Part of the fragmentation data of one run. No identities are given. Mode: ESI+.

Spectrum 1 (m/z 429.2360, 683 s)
428.9456 28
429.1313 57
429.2382 999
429.3182 609
429.3711 532

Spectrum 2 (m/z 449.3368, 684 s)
59.0634 291
88.1104 65
128.9581 20
344.9508 16
354.9601 49
388.9568 68
389.0612 17
449.3417 999

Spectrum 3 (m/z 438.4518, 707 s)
88.1135 999
100.1141 278
102.1277 280
355.2267 698

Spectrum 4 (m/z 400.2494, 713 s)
88.1128 479
271.1554 694
339.9631 131
383.2755 999
400.2491 570

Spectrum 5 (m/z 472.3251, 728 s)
102.1270 29
315.1831 67
346.0342 53
367.9605 18
411.9911 77
412.1744 77
413.2726 77
414.2703 58
427.3029 78
472.3296 999

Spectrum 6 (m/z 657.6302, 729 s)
88.1126 14
123.1149 30
267.1279 31
282.0150 45
297.0089 46
309.0399 27
309.0548 13
310.0472 164
384.3049 60
412.3148 31
439.3723 48
440.3778 164
550.2944 36
592.3798 176
621.0706 19
622.4378 28
622.4572 9
640.4197 48
640.4470 38
655.5100 19
655.5407 29
657.6260 999

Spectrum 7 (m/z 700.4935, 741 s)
123.1129 21
580.5391 135
602.5146 168
663.6257 34
700.4962 999

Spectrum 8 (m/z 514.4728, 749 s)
88.1126 999
328.2048 193
413.2699 785

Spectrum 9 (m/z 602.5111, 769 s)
88.1136 764
212.1178 269
602.5107 999

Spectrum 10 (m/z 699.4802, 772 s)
579.5324 999
601.5127 772

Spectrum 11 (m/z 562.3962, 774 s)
88.1126 138
100.1161 28
102.1301 28
232.9908 43
294.0029 48
345.0951 26
413.2572 86
432.9762 117
501.9378 126
502.1070 94
562.3998 999

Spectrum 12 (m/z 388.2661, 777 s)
88.1139 47
100.1105 190
102.1258 51
105.0303 52
107.9629 79
129.0552 129
147.0653 123
198.9737 53
222.8044 75
222.9171 113
227.1942 191
240.0188 157
252.8947 121
283.9755 170
285.0189 85
327.8894 137
327.9257 183
327.9648 92
328.0261 92
371.1146 97
371.2346 999
371.3109 682
371.3224 97

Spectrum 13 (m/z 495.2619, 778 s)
102.1307 47
103.1293 40
104.9955 27
262.9839 65
276.9079 33
330.9596 60
374.9159 39
374.9364 26
390.9488 53
413.2651 999
416.9260 41
434.9163 97
434.9958 83
495.2640 207

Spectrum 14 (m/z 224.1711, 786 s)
80.9494 776
107.9689 256
122.9402 273
141.1359 293
149.0250 802
163.9692 999
182.1342 333

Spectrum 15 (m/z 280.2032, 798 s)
88.1149 93
98.9762 924
99.9768 182
99.9806 66
149.0226 243
150.0267 406
158.9951 690
159.0331 816
160.0002 650
160.0362 923
202.0484 424
219.0587 49
219.0858 49
220.0561 221
220.0879 123
220.1002 148
238.1562 51
280.2007 999

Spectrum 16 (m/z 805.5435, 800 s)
413.2646 714
414.2689 999
415.2668 432
743.4770 66

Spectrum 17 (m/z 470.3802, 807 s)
88.1134 81
470.3799 999

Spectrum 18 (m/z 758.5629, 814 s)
184.0727 164
281.0489 6
758.5673 999

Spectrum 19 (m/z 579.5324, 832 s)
253.2539 21
579.5347 999

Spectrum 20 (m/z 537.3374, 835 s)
537.1661 173
537.2712 26
537.3400 999
537.3934 954

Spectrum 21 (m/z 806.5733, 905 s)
125.0026 9
184.0708 89
302.1488 12
413.2584 7
414.2758 14
415.2514 7
415.2701 24
416.2801 10
721.3692 9
721.4477 38
721.4700 101
721.4930 54
743.4504 123
743.4982 9
747.4967 9
806.5714 999

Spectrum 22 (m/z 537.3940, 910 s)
281.0521 41
282.0473 44
327.9673 15
477.0746 27
504.1057 18
537.3944 999

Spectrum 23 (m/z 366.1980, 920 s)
84.0910 49
88.1130 330
202.9621 76
262.0941 22
263.0169 108
279.0926 999
280.8914 67
283.2049 22
286.8949 113
296.9116 46
348.9731 25
349.2776 99
349.3001 75

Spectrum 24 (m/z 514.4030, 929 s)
88.1140 140
514.4095 999

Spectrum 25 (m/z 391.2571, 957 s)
71.0877 33
113.1330 53
149.0233 999
167.0339 224
261.1482 69
279.1598 196

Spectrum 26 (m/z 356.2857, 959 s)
88.1143 76
128.9499 41
128.9595 41
133.9916 145
135.0061 31
165.0875 23
227.1276 743
235.8951 193
239.9925 56
242.9214 140
260.9276 87
283.1710 45
292.8505 92
295.9181 93
295.9552 185
295.9782 62
296.0657 278
339.2590 132
356.2850 999

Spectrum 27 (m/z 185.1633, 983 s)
84.0813 348
126.0914 53
143.0816 113
185.1622 999

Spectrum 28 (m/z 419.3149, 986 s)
88.1137 229
232.9683 248
257.0009 87
314.9760 577
340.9473 300
358.9561 205
419.3122 999

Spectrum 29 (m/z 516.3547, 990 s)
88.1118 20
516.3564 999

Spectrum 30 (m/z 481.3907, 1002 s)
88.1135 999
89.1154 335
256.9644 126
257.0020 758
413.2626 481

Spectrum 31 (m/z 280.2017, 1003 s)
89.1177 66
98.9766 999
99.9806 327
113.0541 50
149.0240 257
150.0309 429
158.9952 574
159.0333 795
159.9071 236
160.0012 473
160.0343 546
196.1159 65
196.1505 33
201.0474 99
202.0495 133
210.1232 203
219.0532 501
219.0880 35
219.9350 104
219.9456 104
220.0566 312
220.0930 243
238.1607 108
280.2022 625

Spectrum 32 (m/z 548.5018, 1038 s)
88.1115 102
107.0480 47
149.0603 105
167.0690 118
317.1003 61
419.3490 399
419.3732 70
475.4162 999
489.2471 203
531.4858 53
548.4998 617

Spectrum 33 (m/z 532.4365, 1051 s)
89.0084 24
121.0655 28
133.0895 62
143.0166 77
165.0919 22
177.1094 23
209.1143 25
233.1886 26
277.2166 89
329.2132 226
403.2320 181
515.3577 487
515.4119 999
532.4406 218

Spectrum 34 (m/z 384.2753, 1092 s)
279.9718 55
323.9538 533
323.9893 296
384.2781 999

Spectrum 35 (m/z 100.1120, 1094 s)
53.0416 25
55.0578 840
83.0872 811
100.1148 999

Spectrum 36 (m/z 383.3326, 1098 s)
112.9215 60
130.9328 247
172.9794 228
174.9261 50
180.9793 73
190.9869 29
200.9696 63
202.9688 47
216.9704 45
218.9462 219
219.0192 21
236.9327 43
240.9874 51
242.9853 40
256.9649 113
257.0014 60
260.9555 99
261.0003 23
261.0266 38
262.9330 23
262.9624 65
278.9640 24
322.9895 999
339.0043 307
383.3330 615

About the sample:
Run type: pooled QC
Method: positive mode
Dataset: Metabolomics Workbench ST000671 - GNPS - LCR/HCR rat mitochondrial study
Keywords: Metabolomics Workbench, ST000671, MS analysis
Repository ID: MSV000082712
